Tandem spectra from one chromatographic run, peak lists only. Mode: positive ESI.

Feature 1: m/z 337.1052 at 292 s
No.	Ion m/z	RelativeIntensity
1	157.0411	3
2	159.1176	4
3	165.0237	4
4	170.1018	4
5	181.0704	5
6	192.0891	4
7	193.1075	5
8	202.0934	4
9	209.0641	4
10	213.0811	4
11	215.0918	6
12	224.0861	3
13	226.1050	3
14	243.0974	5
15	247.0957	3
16	251.0946	3
17	252.0874	4
18	257.2667	4
19	264.0788	4
20	266.8569	4
21	268.0998	5
22	273.0887	7
23	273.8836	4
24	277.1450	4
25	282.0930	38
26	283.1019	8
27	291.0976	11
28	293.6837	5
29	294.1035	20
30	305.1151	5
31	315.0916	4
32	319.2791	5
33	325.1759	4
34	335.1404	5
35	335.2258	4
36	337.1021	100

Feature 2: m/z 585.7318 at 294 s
No.	Ion m/z	RelativeIntensity
1	89.9045	4
2	130.0642	17
3	131.0677	4
4	143.0740	3
5	159.0891	9
6	170.0630	5
7	171.0573	3
8	185.1067	3
9	245.0586	3
10	247.1116	3
11	292.0800	3
12	302.0731	3
13	332.1037	3
14	341.1687	3
15	358.1378	5
16	362.1190	3
17	371.1244	3
18	378.1120	3
19	400.1556	4
20	414.1477	3
21	421.6576	3
22	435.1924	5
23	439.1960	3
24	450.6739	4
25	480.2001	3
26	493.1930	3
27	514.2277	5
28	521.7144	3
29	529.1862	4
30	543.6774	3
31	544.1633	3
32	549.7346	3
33	572.7612	3
34	577.7545	12
35	579.2325	3
36	585.7313	100

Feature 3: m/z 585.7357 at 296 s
No.	Ion m/z	RelativeIntensity
1	80.0547	7
2	130.0632	23
3	131.0665	14
4	137.0617	9
5	159.0974	12
6	163.1480	8
7	170.0244	7
8	170.0621	7
9	188.0638	7
10	251.1389	7
11	255.0828	7
12	292.8645	7
13	305.0921	8
14	325.0375	10
15	367.1275	8
16	378.6569	9
17	380.0894	8
18	393.1603	7
19	397.1056	7
20	400.1632	17
21	414.1852	9
22	423.1844	7
23	427.1375	7
24	452.0044	7
25	456.8841	9
26	472.1999	11
27	493.1988	31
28	496.9083	7
29	523.0087	8
30	527.0034	8
31	527.1672	8
32	530.5184	7
33	532.7321	9
34	581.3622	15
35	583.2710	8
36	585.7394	100

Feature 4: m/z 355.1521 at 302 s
No.	Ion m/z	RelativeIntensity
1	121.0993	9
2	122.0445	11
3	153.1250	11
4	163.0384	10
5	173.0754	12
6	185.0187	10
7	192.9130	6
8	203.0333	36
9	209.0390	10
10	215.0330	8
11	217.0706	10
12	217.1034	14
13	228.0447	10
14	253.9093	10
15	275.2070	15
16	288.9221	10
17	295.0325	11
18	307.0958	12
19	309.0762	25
20	311.1384	6
21	353.0707	19
22	353.1281	19
23	353.1873	8
24	355.1511	100

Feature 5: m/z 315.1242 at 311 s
No.	Ion m/z	RelativeIntensity
1	107.0862	7
2	137.0206	7
3	149.0579	100
4	150.0689	10
5	163.0408	6
6	175.0393	18
7	203.0288	7
8	222.9290	8
9	225.9954	7
10	226.9932	6
11	228.0812	9
12	254.9226	8
13	255.1692	10
14	257.0653	5
15	261.2158	10
16	266.9114	11
17	267.9078	9
18	268.0745	25
19	269.0829	13
20	277.1599	5
21	280.2383	8
22	281.2482	8
23	281.7706	5
24	285.1193	8
25	296.2236	6
26	298.0876	39
27	298.9884	10
28	299.0827	11
29	300.0638	7
30	300.0992	12
31	300.1631	11
32	313.1099	35
33	315.1204	8

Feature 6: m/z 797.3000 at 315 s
No.	Ion m/z	RelativeIntensity
1	395.0768	4
2	395.1676	100
3	396.1700	17
4	397.1747	4
5	425.1218	15
6	426.1227	5

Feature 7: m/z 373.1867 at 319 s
No.	Ion m/z	RelativeIntensity
1	101.0599	11
2	129.0527	27
3	142.0018	12
4	169.0137	24
5	187.0949	85
6	189.0494	10
7	197.0115	21
8	203.0386	10
9	215.0173	22
10	237.1632	12
11	245.1319	18
12	256.1131	10
13	260.8263	12
14	271.0626	13
15	281.0803	9
16	282.9378	9
17	293.1076	22
18	302.0276	11
19	306.0892	8
20	317.0725	9
21	326.2337	15
22	327.0534	21
23	328.0312	11
24	330.1792	12
25	342.0693	15
26	343.0828	11
27	345.0592	53
28	346.0350	13
29	346.0650	16
30	348.9962	15
31	350.9046	11
32	355.1867	12
33	360.0883	23
34	361.0800	9
35	371.1175	13
36	373.1818	100

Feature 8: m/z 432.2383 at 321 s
No.	Ion m/z	RelativeIntensity
1	81.0324	5
2	87.0448	3
3	91.0387	4
4	95.0845	3
5	101.0735	4
6	105.0437	4
7	105.0691	89
8	106.0728	5
9	117.0527	2
10	119.0497	5
11	121.0658	33
12	121.9952	5
13	130.0564	3
14	131.0082	3
15	141.0868	4
16	147.0639	6
17	193.0823	2
18	210.0496	4
19	243.1238	3
20	261.1397	3
21	267.1253	24
22	268.1286	4
23	269.0925	2
24	280.0936	2
25	281.1098	7
26	310.8809	3
27	326.9605	3
28	348.8459	2
29	358.0161	5
30	387.0310	3
31	387.1812	100
32	388.1913	21
33	389.1706	5
34	399.0451	4
35	411.8303	3
36	432.2356	45

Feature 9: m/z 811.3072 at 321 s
No.	Ion m/z	RelativeIntensity
1	409.1625	10
2	425.1355	100
3	426.1373	24
4	427.1377	8
5	428.1360	3
6	618.1931	2

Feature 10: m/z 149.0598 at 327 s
No.	Ion m/z	RelativeIntensity
1	80.9471	10
2	106.9836	4
3	130.0825	6
4	130.9704	8
5	132.0034	30
6	149.0579	100

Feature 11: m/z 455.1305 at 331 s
No.	Ion m/z	RelativeIntensity
1	89.0719	4
2	97.1013	9
3	147.0413	6
4	171.9993	6
5	204.0602	11
6	225.0376	7
7	260.8878	8
8	319.9651	5
9	325.2030	5
10	352.9331	7
11	354.8561	8
12	369.1175	7
13	370.8856	5
14	377.8755	4
15	387.1023	6
16	396.9980	5
17	397.2378	6
18	408.8336	7
19	408.9491	6
20	409.9819	8
21	414.1386	13
22	416.8434	5
23	417.1227	7
24	424.6873	7
25	425.0816	34
26	425.3733	7
27	426.0573	6
28	432.9151	6
29	434.1816	5
30	435.1823	11
31	437.3013	7
32	440.1148	15
33	441.1120	4
34	452.3784	4
35	453.3306	6
36	455.1238	100

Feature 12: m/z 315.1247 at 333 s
No.	Ion m/z	RelativeIntensity
1	81.0648	8
2	105.0339	26
3	112.9200	6
4	121.1025	7
5	131.0031	3
6	135.1179	11
7	149.0597	100
8	150.0616	17
9	163.0422	13
10	178.8890	8
11	212.2138	9
12	214.9132	6
13	232.0294	7
14	236.9084	7
15	255.0841	10
16	256.0605	4
17	278.9284	7
18	279.2274	10
19	299.0539	7
20	301.1005	6
21	302.9324	5

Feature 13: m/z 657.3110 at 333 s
No.	Ion m/z	RelativeIntensity
1	159.0242	1
2	187.0958	3
3	188.0945	2
4	209.1503	2
5	215.0228	2
6	226.9465	2
7	227.0979	3
8	227.1264	2
9	245.1437	3
10	246.1423	1
11	267.1176	1
12	282.8948	2
13	328.9575	2
14	329.0564	2
15	333.0915	2
16	342.0942	1
17	355.1127	1
18	356.1288	1
19	413.1076	3
20	413.1790	21
21	414.0635	2
22	414.1828	3
23	421.3036	1
24	432.2232	2
25	453.1652	2
26	453.2064	15
27	454.2259	2
28	459.2322	1
29	462.7724	2
30	475.8986	2
31	522.0112	1
32	596.8249	2
33	612.9838	2
34	624.9566	2
35	654.3549	2
36	657.3109	100

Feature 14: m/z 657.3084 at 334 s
No.	Ion m/z	RelativeIntensity
1	124.0005	1
2	125.0980	1
3	129.0482	1
4	187.0977	2
5	188.0874	1
6	189.1056	1
7	227.0881	3
8	227.1288	1
9	245.1380	3
10	246.1409	1
11	258.8669	1
12	267.1205	3
13	287.8904	1
14	370.8946	1
15	375.1887	1
16	389.1954	1
17	413.1736	11
18	413.2322	1
19	414.0890	1
20	414.1780	2
21	415.1814	1
22	433.2311	1
23	434.8980	1
24	453.2133	6
25	507.4991	1
26	561.1283	1
27	570.7462	1
28	594.8354	1
29	594.8832	1
30	605.1474	1
31	608.7225	1
32	610.8270	1
33	614.0342	1
34	619.3101	1
35	655.2495	1
36	657.3110	100

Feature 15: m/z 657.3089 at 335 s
No.	Ion m/z	RelativeIntensity
1	151.0076	1
2	187.0932	4
3	227.0889	5
4	227.1304	1
5	229.1479	1
6	245.1427	4
7	246.1421	2
8	269.0701	1
9	273.9591	1
10	291.1907	1
11	334.8683	1
12	340.1120	1
13	341.2733	1
14	370.1244	2
15	372.9182	1
16	374.1788	1
17	384.8432	2
18	386.8934	2
19	388.8923	2
20	394.8948	1
21	413.1768	13
22	452.9568	1
23	453.2099	7
24	454.2125	3
25	455.2099	3
26	456.9979	1
27	488.9281	1
28	564.1826	2
29	596.9102	1
30	599.2452	1
31	619.3237	3
32	620.3157	1
33	628.9489	1
34	637.1348	1
35	654.3494	1
36	657.3088	100

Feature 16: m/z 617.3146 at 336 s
No.	Ion m/z	RelativeIntensity
1	89.0583	5
2	111.0432	11
3	129.0527	4
4	135.1175	5
5	169.0889	10
6	187.0968	28
7	188.0126	3
8	188.9175	3
9	199.9953	4
10	206.9691	5
11	215.0242	4
12	226.1507	4
13	227.1283	23
14	229.0767	5
15	233.0766	5
16	245.0830	4
17	245.1390	27
18	246.1332	4
19	246.9222	4
20	355.1670	4
21	373.1832	13
22	373.9678	4
23	382.8860	9
24	413.2172	10
25	413.9785	6
26	431.2266	6
27	439.2137	4
28	475.9992	6
29	477.9915	4
30	484.7876	4
31	540.0102	10
32	554.7380	4
33	559.2737	6
34	560.2811	5
35	614.2064	5
36	617.3199	100

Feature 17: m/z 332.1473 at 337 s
No.	Ion m/z	RelativeIntensity
1	81.0702	7
2	105.0345	6
3	107.0786	6
4	119.0823	7
5	132.9901	7
6	137.0606	9
7	149.0573	100
8	150.0626	23
9	153.1253	20
10	155.0171	7
11	163.0387	16
12	164.0427	4
13	175.0425	12
14	176.8907	5
15	177.0606	6
16	192.9044	5
17	229.0848	6
18	245.1336	7
19	249.0957	4
20	258.1784	5
21	259.1602	10
22	270.0681	6
23	279.1594	9
24	298.1474	5
25	302.9601	6
26	311.8864	8
27	313.1276	8
28	313.1844	6
29	313.3047	5
30	316.1194	6
31	326.9170	11
32	330.1688	7
33	330.2557	8

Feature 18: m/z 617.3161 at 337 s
No.	Ion m/z	RelativeIntensity
1	77.9192	10
2	95.0875	8
3	169.0470	16
4	169.0894	22
5	187.1052	20
6	202.8871	7
7	210.9194	8
8	212.9382	8
9	227.1261	16
10	232.9181	7
11	247.1759	10
12	251.1771	8
13	254.9263	9
14	278.9099	7
15	291.9473	10
16	311.9444	11
17	318.9455	9
18	337.1355	9
19	343.8687	8
20	373.1867	12
21	413.9793	8
22	430.9731	8
23	450.1366	7
24	457.1415	11
25	470.8619	10
26	477.9763	9
27	486.1030	9
28	486.8679	10
29	510.8856	9
30	522.1863	8
31	523.0724	8
32	540.0063	8
33	550.9754	8
34	559.2755	9
35	614.6932	8
36	617.3224	100

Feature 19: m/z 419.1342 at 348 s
No.	Ion m/z	RelativeIntensity
1	142.0811	5
2	183.0340	5
3	227.0919	7
4	233.1283	9
5	236.1236	10
6	255.1088	5
7	266.0829	7
8	268.0411	6
9	287.0163	6
10	289.1251	5
11	290.1620	6
12	295.0443	7
13	297.1340	9
14	303.0550	10
15	313.1634	7
16	316.2702	8
17	330.0295	5
18	337.0912	6
19	337.1391	6
20	346.0596	14
21	347.6645	7
22	355.1518	7
23	361.0891	29
24	371.0395	5
25	371.0737	15
26	374.0638	9
27	388.6985	5
28	389.0027	7
29	389.0865	45
30	390.0921	9
31	391.0913	5
32	394.6978	12
33	395.7453	6
34	404.1079	36
35	417.2147	67
36	419.1367	100

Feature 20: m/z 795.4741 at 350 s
No.	Ion m/z	RelativeIntensity
1	120.0834	6
2	135.1156	4
3	139.1312	4
4	153.1299	7
5	175.0330	5
6	177.0213	4
7	177.1084	7
8	205.0849	4
9	212.1029	5
10	217.1324	9
11	228.1387	7
12	259.9086	5
13	262.1173	5
14	302.1569	6
15	331.1867	6
16	342.1813	12
17	359.1709	6
18	375.1848	6
19	392.0864	8
20	400.2003	4
21	444.2523	10
22	524.1967	4
23	541.3107	17
24	541.8697	5
25	542.3127	7
26	569.2820	7
27	585.3472	6
28	643.0130	5
29	646.8732	6
30	654.3959	6
31	655.4058	4
32	668.1860	4
33	682.3945	13
34	683.3886	9
35	726.8144	4
36	795.4707	100

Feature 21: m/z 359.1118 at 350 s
No.	Ion m/z	RelativeIntensity
1	95.0318	5
2	131.1613	4
3	163.0345	3
4	201.0595	4
5	206.0864	4
6	211.0784	4
7	215.0499	5
8	250.1085	4
9	256.0305	4
10	256.9283	3
11	267.0618	3
12	294.9183	5
13	296.2247	4
14	297.2035	5
15	299.0649	5
16	301.0551	4
17	301.0925	9
18	311.0631	6
19	314.0745	5
20	314.2124	3
21	314.9657	4
22	315.0798	7
23	316.1001	5
24	323.0892	4
25	327.0601	4
26	328.0005	5
27	328.0635	4
28	329.0624	4
29	338.9178	4
30	343.0804	12
31	344.0691	2
32	344.0926	6
33	357.1880	10
34	359.1092	100

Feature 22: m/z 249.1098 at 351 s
No.	Ion m/z	RelativeIntensity
1	79.0510	10
2	84.9617	8
3	91.0545	10
4	122.0936	7
5	155.0876	9
6	180.9973	9
7	183.0685	5
8	207.9452	11
9	209.9437	14
10	216.0225	8
11	224.9395	6
12	249.1096	100

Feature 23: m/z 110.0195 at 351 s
No.	Ion m/z	RelativeIntensity
1	86.9861	21
2	87.0064	72
3	91.1070	11
4	96.0090	100
5	97.0094	11
6	97.0261	13
7	98.0019	17
8	98.0165	18
9	99.0146	28
10	105.0022	16
11	105.0160	18
12	110.0220	15

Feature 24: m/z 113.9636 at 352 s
No.	Ion m/z	RelativeIntensity
1	90.9488	23
2	95.0248	16
3	108.9546	11
4	113.9637	100

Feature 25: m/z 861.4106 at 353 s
No.	Ion m/z	RelativeIntensity
1	80.9445	5
2	153.1278	5
3	165.1677	5
4	261.2189	7
5	286.9769	5
6	347.0854	5
7	353.2771	12
8	354.2767	8
9	365.1136	6
10	373.0681	5
11	434.4183	5
12	440.1873	7
13	441.1255	5
14	442.1111	5
15	494.7701	6
16	497.0087	6
17	498.3075	5
18	502.1568	5
19	517.3159	4
20	527.1911	6
21	544.8184	5
22	561.0242	5
23	567.6110	5
24	648.9526	5
25	652.8469	5
26	661.0508	6
27	675.5233	6
28	679.4037	5
29	692.4235	6
30	699.2892	4
31	699.3471	7
32	699.3906	6
33	751.2377	5
34	785.3171	7
35	799.2059	6
36	861.4106	100

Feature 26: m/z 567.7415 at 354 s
No.	Ion m/z	RelativeIntensity
1	100.9909	8
2	130.0632	22
3	155.0209	9
4	159.0918	7
5	171.1359	10
6	210.1194	6
7	211.1098	7
8	230.9607	7
9	239.1516	6
10	241.0684	6
11	244.0399	6
12	247.9158	5
13	250.9555	7
14	257.9230	5
15	311.0304	7
16	337.1032	7
17	339.8499	8
18	342.1109	8
19	365.0262	7
20	407.1364	7
21	451.5141	8
22	452.1180	7
23	464.1450	6
24	487.0078	6
25	511.0895	5
26	518.9236	7
27	519.2057	7
28	525.0443	9
29	529.0062	10
30	540.9703	5
31	549.2014	6
32	553.5784	10
33	553.7448	10
34	556.8862	6
35	565.0424	6
36	567.7402	100

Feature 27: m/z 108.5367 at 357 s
No.	Ion m/z	RelativeIntensity
1	86.5040	12
2	87.0030	36
3	96.0108	33
4	97.5139	30
5	98.5115	100
6	99.6695	3
7	104.0300	10
8	106.6787	4

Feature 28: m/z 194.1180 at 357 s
No.	Ion m/z	RelativeIntensity
1	105.0598	10
2	135.0403	11
3	136.0461	9
4	138.9625	9
5	152.1530	7
6	152.9487	13
7	167.0399	8
8	167.0676	12
9	168.0558	8
10	172.9699	7
11	194.1181	100

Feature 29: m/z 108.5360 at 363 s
No.	Ion m/z	RelativeIntensity
1	77.0007	19
2	87.0046	48
3	96.0100	100

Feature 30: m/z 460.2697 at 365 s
No.	Ion m/z	RelativeIntensity
1	76.0232	3
2	85.0276	3
3	86.0550	2
4	87.0443	3
5	91.0389	3
6	111.0454	4
7	113.0592	3
8	116.9861	4
9	119.0848	100
10	120.0905	10
11	127.0390	2
12	129.0553	5
13	133.0617	3
14	135.0796	24
15	145.0465	2
16	147.0691	8
17	176.8848	2
18	177.0936	2
19	178.1304	2
20	183.0769	2
21	232.0530	2
22	281.1371	23
23	410.1549	3
24	415.1383	3
25	415.2099	69
26	416.2139	16
27	417.2218	4
28	460.2716	57

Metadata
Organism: Citrus sinensis
Mass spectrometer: maXis 4G
Preparation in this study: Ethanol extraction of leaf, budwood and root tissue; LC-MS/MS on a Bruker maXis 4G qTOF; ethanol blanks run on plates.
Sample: material: Budwood; disease rating: 1; strain: Ruby Red scion; setting: orchard grove; extract: ethanol; health: Non-Survivor; genotype: rootstock 897 (Cleo x Flying Dragon Trifoliate)
Data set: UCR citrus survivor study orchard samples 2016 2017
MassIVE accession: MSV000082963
